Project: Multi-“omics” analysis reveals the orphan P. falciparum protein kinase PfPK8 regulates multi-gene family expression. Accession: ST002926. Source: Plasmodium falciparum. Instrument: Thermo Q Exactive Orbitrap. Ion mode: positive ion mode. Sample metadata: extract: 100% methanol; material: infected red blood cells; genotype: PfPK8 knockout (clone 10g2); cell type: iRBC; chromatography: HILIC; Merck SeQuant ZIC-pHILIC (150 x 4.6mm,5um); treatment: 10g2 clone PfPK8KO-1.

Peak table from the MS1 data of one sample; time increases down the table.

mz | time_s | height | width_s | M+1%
100.076 | 473 | 8.2e5 | 27 | -
732.553 | 473 | 5.9e5 | 32 | 41
669.437 | 473 | 5.7e5 | 14 | 91
785.654 | 473 | 4.2e5 | 9 | -
300.214 | 473 | 4.2e5 | 4 | -
759.573 | 473 | 3.6e5 | 29 | -
656.423 | 473 | 3.0e5 | 3 | -
235.173 | 473 | 3.0e5 | 8 | -
843.729 | 473 | 2.9e5 | 17 | -
90.409 | 473 | 2.3e5 | 4 | -
785.587 | 473 | 2.3e5 | 22 | -
815.989 | 473 | 2.3e5 | 4 | -
90.633 | 473 | 2.1e5 | 4 | -
736.576 | 473 | 2.1e5 | 6 | -
400.197 | 473 | 1.8e5 | 6 | -
799.669 | 473 | 1.7e5 | 15 | -
774.600 | 473 | 6.3e5 | 15 | 48
638.572 | 473 | 4.7e5 | 43 | -
791.632 | 473 | 2.8e5 | 15 | -
756.553 | 473 | 2.3e5 | 17 | -
87.624 | 473 | 2.1e5 | 6 | -
841.716 | 474 | 3.0e5 | 13 | 59
414.292 | 474 | 1.5e5 | 8 | -
183.102 | 474 | 1.3e5 | 6 | -
733.618 | 474 | 1.3e5 | 8 | -
171.113 | 475 | 9.6e5 | 74 | -
130.159 | 475 | 8.8e5 | 20 | -
166.050 | 475 | 7.4e5 | 6 | -
299.081 | 475 | 6.9e5 | 9 | -
744.553 | 475 | 6.3e5 | 44 | -
101.071 | 475 | 5.9e5 | 19 | -
130.966 | 475 | 4.2e5 | 4 | -
116.071 | 475 | 3.7e5 | 17 | -
113.060 | 475 | 3.0e5 | 6 | -
188.128 | 475 | 2.9e5 | 27 | -
163.042 | 475 | 2.9e5 | 7 | -
172.169 | 475 | 2.9e5 | 5 | -
782.568 | 475 | 2.8e5 | 23 | -
419.212 | 475 | 2.5e5 | 12 | -
162.076 | 475 | 2.4e5 | 12 | -
204.123 | 475 | 2.4e5 | 23 | -
318.191 | 475 | 2.1e5 | 43 | -
195.065 | 475 | 2.0e5 | 7 | -
692.522 | 475 | 2.0e5 | 8 | -
605.551 | 475 | 2.0e5 | 36 | -
90.409 | 475 | 1.9e5 | 6 | -
157.086 | 475 | 1.9e5 | 7 | -
206.139 | 475 | 1.8e5 | 5 | -
729.590 | 475 | 1.8e5 | 5 | -
241.155 | 475 | 1.6e5 | 6 | -
336.201 | 475 | 1.6e5 | 12 | -
634.540 | 475 | 1.5e5 | 6 | -
808.585 | 475 | 1.5e5 | 14 | -
165.113 | 475 | 1.5e5 | 7 | -
262.165 | 475 | 1.5e5 | 5 | -
239.128 | 475 | 1.5e5 | 11 | -
190.127 | 475 | 1.3e5 | 17 | -
898.783 | 475 | 1.3e5 | 8 | -
211.133 | 475 | 1.3e5 | 8 | -
204.087 | 475 | 1.3e5 | 7 | -
173.081 | 475 | 1.2e5 | 3 | -
154.086 | 475 | 1.2e5 | 5 | -
150.027 | 475 | 1.2e5 | 6 | -
90.744 | 475 | 1.2e5 | 9 | -
245.059 | 475 | 1.2e5 | 15 | -
719.541 | 476 | 5.1e5 | 51 | 51
640.587 | 476 | 4.2e5 | 47 | 43
748.579 | 476 | 3.9e5 | 43 | -
613.559 | 476 | 2.6e5 | 24 | -
802.688 | 476 | 1.5e5 | 13 | -
340.356 | 476 | 1.2e5 | 8 | -
419.316 | 476 | 1.2e5 | 8 | -
814.985 | 477 | 1.3e5 | 9 | 104
340.304 | 478 | 4.1e5 | 11 | 41
453.411 | 478 | 2.1e5 | 11 | -
340.225 | 479 | 3.0e5 | 4 | -
156.175 | 479 | 1.9e5 | 18 | -
279.134 | 480 | 2.3e5 | 23 | -
334.187 | 480 | 1.8e5 | 13 | -
212.952 | 480 | 1.2e5 | 11 | -
772.584 | 480 | 1.2e5 | 13 | -
612.556 | 481 | 5.2e5 | 41 | -
790.557 | 481 | 4.9e5 | 59 | 47
745.557 | 481 | 2.7e5 | 43 | -
716.521 | 481 | 2.1e5 | 41 | -
313.249 | 481 | 1.6e5 | 42 | -
90.409 | 481 | 1.5e5 | 5 | -
306.307 | 481 | 1.2e5 | 15 | -
783.573 | 481 | 1.2e5 | 15 | -
269.161 | 482 | 1.1e6 | 37 | -
314.280 | 482 | 5.5e5 | 66 | -
169.086 | 482 | 4.0e5 | 68 | -
742.536 | 482 | 2.8e5 | 33 | -
768.552 | 482 | 2.7e5 | 39 | -
132.965 | 482 | 2.1e5 | 6 | -
404.201 | 482 | 2.0e5 | 28 | -
453.318 | 482 | 1.9e5 | 7 | -
810.598 | 482 | 1.8e5 | 43 | -
348.096 | 482 | 1.8e5 | 25 | -
97.065 | 482 | 1.5e5 | 6 | -
